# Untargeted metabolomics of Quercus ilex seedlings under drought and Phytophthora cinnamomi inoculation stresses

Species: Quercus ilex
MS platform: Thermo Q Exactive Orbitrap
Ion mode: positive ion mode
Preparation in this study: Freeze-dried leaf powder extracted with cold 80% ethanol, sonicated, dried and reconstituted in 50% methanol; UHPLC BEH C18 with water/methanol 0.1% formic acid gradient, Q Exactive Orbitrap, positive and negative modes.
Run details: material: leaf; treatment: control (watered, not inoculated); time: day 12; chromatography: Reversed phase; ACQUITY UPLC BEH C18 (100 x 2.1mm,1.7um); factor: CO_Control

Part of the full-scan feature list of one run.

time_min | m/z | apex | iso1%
5.60 | 153.1271 | 3.7e6 | 13
5.60 | 355.1721 | 1.7e6 | -
5.60 | 303.1222 | 1.6e6 | 21
5.60 | 137.0594 | 4.8e6 | 8
5.60 | 171.1376 | 2.3e6 | -
5.60 | 211.1688 | 1.5e6 | -
5.61 | 223.1324 | 1.3e6 | -
5.61 | 601.2091 | 5.9e6 | 27
5.61 | 515.1882 | 4.2e6 | 26
5.61 | 525.1570 | 3.8e6 | 26
5.62 | 249.1093 | 6.5e6 | 12
5.62 | 167.0700 | 4.8e6 | 9
5.62 | 209.1171 | 4.3e6 | 13
5.62 | 227.1274 | 3.9e6 | 14
5.62 | 273.0752 | 2.2e6 | 19
5.62 | 239.1248 | 1.8e6 | -
5.62 | 510.2330 | 1.7e6 | -
5.62 | 225.1119 | 1.3e6 | -
5.62 | 520.2018 | 1.3e6 | -
5.62 | 437.1224 | 5.4e6 | 26
5.62 | 435.1279 | 2.1e6 | 26
5.62 | 317.1015 | 1.7e6 | -
5.63 | 545.1621 | 3.8e6 | 28
5.63 | 385.1463 | 1.7e6 | 21
5.64 | 147.0438 | 4.3e6 | 9
5.64 | 177.0543 | 1.9e6 | -
5.64 | 165.0908 | 1.4e6 | -
5.64 | 495.1126 | 9.9e6 | 25
5.64 | 517.0945 | 3.6e6 | 25
5.64 | 333.0598 | 3.0e6 | 19
5.64 | 191.1038 | 2.9e6 | 14
5.64 | 416.3051 | 1.7e6 | 57
5.65 | 457.2037 | 5.1e6 | 23
5.65 | 435.2219 | 2.1e6 | 23
5.65 | 405.3142 | 2.0e6 | 52
5.65 | 297.1091 | 1.7e6 | 32
5.65 | 362.7696 | 1.3e6 | 48
5.66 | 555.2639 | 6.2e6 | 29
5.66 | 572.2904 | 2.9e6 | 27
5.66 | 331.1535 | 3.0e6 | 21
5.66 | 613.2247 | 1.4e6 | 33
5.67 | 421.1463 | 4.9e6 | 21
5.67 | 272.2216 | 2.2e6 | 17
5.67 | 662.2222 | 1.6e6 | 32
5.67 | 173.1322 | 1.3e6 | -
5.67 | 241.0679 | 5.1e6 | 10
5.67 | 209.0806 | 4.8e6 | 12
5.67 | 236.1125 | 2.4e6 | -
5.67 | 467.1517 | 2.3e6 | 26
5.67 | 491.1882 | 1.5e6 | 26
5.67 | 361.1640 | 1.4e6 | 25
5.67 | 173.0809 | 1.3e6 | -
5.68 | 401.1589 | 9.8e6 | 23
5.68 | 603.2037 | 5.6e6 | 30
5.68 | 428.2120 | 3.6e6 | 19
5.68 | 598.2486 | 3.0e6 | 30
5.68 | 265.1067 | 2.7e6 | 17
5.68 | 411.1855 | 2.1e6 | 20
5.68 | 114.0911 | 1.9e6 | -
5.68 | 393.1749 | 1.7e6 | 16
5.68 | 288.2278 | 1.4e6 | -
5.68 | 243.1701 | 1.2e7 | 14
5.68 | 419.1694 | 5.0e6 | 25
5.68 | 145.0857 | 2.2e6 | -
5.69 | 335.1331 | 2.7e6 | 16
5.69 | 139.1115 | 1.5e6 | -
5.69 | 121.1010 | 8.8e6 | 10
5.69 | 364.1960 | 5.9e6 | 16
5.69 | 429.1728 | 4.4e6 | 20
5.69 | 311.1485 | 3.3e6 | 20
5.69 | 181.1220 | 3.2e6 | 15
5.69 | 609.2299 | 2.2e6 | 38
5.69 | 333.1327 | 1.7e6 | 20
5.69 | 303.1223 | 1.6e6 | -
5.69 | 237.1845 | 1.4e6 | -
5.70 | 491.1628 | 7.0e6 | 23
5.70 | 469.1810 | 6.9e6 | 23
5.70 | 123.1166 | 3.8e6 | 9
5.70 | 327.1586 | 3.3e6 | 20
5.70 | 482.2589 | 2.1e6 | 22
5.70 | 345.1691 | 2.0e6 | 25
5.70 | 486.2074 | 1.5e6 | -
5.70 | 359.1483 | 1.4e6 | 25
5.70 | 254.0675 | 1.8e6 | 21
5.70 | 465.2323 | 1.7e6 | 22
5.71 | 209.1145 | 1.1e7 | 11
5.71 | 135.1166 | 9.7e6 | 10
5.71 | 169.1220 | 9.1e6 | 11
5.71 | 350.2170 | 2.3e6 | 19
5.72 | 347.1485 | 7.8e6 | 21
5.72 | 375.1433 | 7.6e6 | 21
5.72 | 595.2140 | 7.4e6 | 36
5.72 | 345.1328 | 7.1e6 | 21
5.72 | 461.1774 | 4.2e6 | 25
5.72 | 371.1671 | 4.0e6 | 18
5.72 | 211.0962 | 3.5e6 | 12
5.72 | 411.1983 | 2.4e6 | 21
5.72 | 477.1934 | 2.4e6 | 27
5.72 | 366.2117 | 1.7e6 | 16
5.72 | 535.2143 | 1.3e6 | 33
5.72 | 371.1482 | 3.7e6 | 20
5.72 | 451.1568 | 3.0e6 | 25
5.72 | 631.1285 | 2.0e6 | 30
5.72 | 485.1986 | 1.8e6 | -
5.74 | 591.2614 | 9.1e6 | 27
5.74 | 353.1566 | 8.8e6 | 16
5.74 | 247.1301 | 2.9e6 | 13
5.74 | 445.1827 | 1.7e6 | 24
5.74 | 303.0494 | 1.5e6 | -
5.74 | 348.2012 | 1.5e6 | -
5.75 | 601.1179 | 1.2e7 | 30
5.75 | 468.2432 | 5.4e6 | 21
5.75 | 435.0916 | 5.1e6 | 23
5.75 | 433.2062 | 4.6e6 | 25
5.75 | 569.2795 | 2.7e6 | 29
5.75 | 328.2590 | 8.7e6 | 18
5.75 | 623.0998 | 2.7e6 | 28
5.76 | 360.2551 | 5.1e6 | 48
5.76 | 697.5213 | 4.1e6 | 45
5.76 | 415.1956 | 3.7e6 | 24
5.76 | 397.1850 | 1.9e6 | 23
5.76 | 245.0855 | 1.4e6 | 31
5.76 | 427.1932 | 4.0e6 | 19
5.76 | 657.2508 | 1.4e6 | 34
5.77 | 225.1482 | 4.6e6 | 14
5.77 | 103.0751 | 1.3e6 | -
5.77 | 577.2247 | 2.1e6 | 29
5.77 | 503.1517 | 1.5e6 | 30
5.78 | 426.2327 | 9.1e6 | 20
5.78 | 309.1176 | 2.5e6 | 14
5.78 | 407.1694 | 1.5e6 | 23
5.78 | 389.1589 | 4.4e6 | 21
5.78 | 129.0544 | 3.3e6 | 9
5.78 | 573.1929 | 2.1e6 | 30
5.78 | 431.1672 | 2.0e6 | 26
5.78 | 224.0801 | 1.7e6 | -
5.78 | 85.0282 | 1.6e6 | -
5.79 | 193.1585 | 5.6e6 | 14
5.79 | 137.0595 | 4.3e6 | 9
5.79 | 556.2018 | 3.5e6 | 28
5.79 | 251.1613 | 2.4e6 | 15
5.79 | 621.2721 | 2.4e6 | 32
5.79 | 391.1746 | 2.3e6 | 23
5.79 | 207.1014 | 2.0e6 | 12
5.79 | 361.1639 | 1.8e6 | 20
5.79 | 401.1587 | 1.7e6 | 22
5.79 | 272.2216 | 1.8e6 | 17
5.79 | 435.2220 | 1.6e6 | 23
5.79 | 241.0678 | 1.5e6 | -
5.80 | 477.1936 | 5.9e6 | 22
5.80 | 109.0646 | 3.8e6 | 8
5.80 | 389.1226 | 1.7e6 | 24
5.80 | 191.1038 | 1.7e6 | -
5.80 | 181.0857 | 1.6e6 | -
5.80 | 183.0649 | 1.5e6 | -
5.80 | 169.1220 | 1.1e7 | 11
5.80 | 429.1725 | 4.0e6 | 19
5.80 | 503.2089 | 2.2e6 | -
5.80 | 497.1258 | 1.8e6 | 21
5.81 | 356.1755 | 2.1e6 | 15
5.82 | 137.1323 | 4.9e6 | 12
5.82 | 155.1427 | 2.7e6 | -
5.82 | 471.1829 | 2.6e6 | 22
5.82 | 81.0697 | 1.3e6 | -
5.83 | 449.1774 | 6.5e6 | 22
5.83 | 413.2143 | 1.4e6 | 22
5.84 | 245.0855 | 1.9e6 | 20
5.84 | 489.2305 | 1.6e6 | -
5.84 | 579.2191 | 6.9e6 | 31
5.84 | 437.1223 | 5.1e6 | 24
5.84 | 468.2431 | 4.2e6 | -
5.84 | 433.2060 | 3.9e6 | 23
5.84 | 415.1954 | 3.6e6 | 22
5.84 | 321.1304 | 2.1e6 | 17
5.84 | 397.1849 | 1.9e6 | 22
5.84 | 273.1668 | 1.4e6 | -
5.85 | 593.1643 | 4.7e6 | 35
5.85 | 249.1117 | 9.4e6 | 16
5.85 | 353.1566 | 2.7e6 | 17
5.85 | 575.2089 | 1.6e6 | 37
5.85 | 267.1223 | 1.6e6 | -
5.85 | 434.2741 | 1.4e6 | -
5.86 | 191.1427 | 8.7e6 | 14
5.86 | 409.1826 | 7.7e6 | 19
5.86 | 163.1325 | 6.7e6 | 9
5.86 | 133.1009 | 4.5e6 | 10
5.86 | 406.2428 | 4.5e6 | 21
5.86 | 432.1645 | 3.8e6 | 26
5.86 | 492.2066 | 2.3e6 | 22
5.86 | 547.2350 | 2.1e6 | 28
5.86 | 481.1673 | 1.3e6 | -
5.86 | 173.1321 | 3.0e6 | 16
5.86 | 147.1165 | 1.6e6 | -
5.86 | 238.1408 | 1.5e6 | -
5.86 | 389.2163 | 1.4e6 | 24
5.87 | 233.0780 | 5.1e6 | 11
5.87 | 216.1590 | 4.5e6 | 10
5.87 | 493.1672 | 1.8e6 | 25
5.87 | 449.1070 | 1.4e6 | 26
5.87 | 114.0911 | 1.9e6 | -
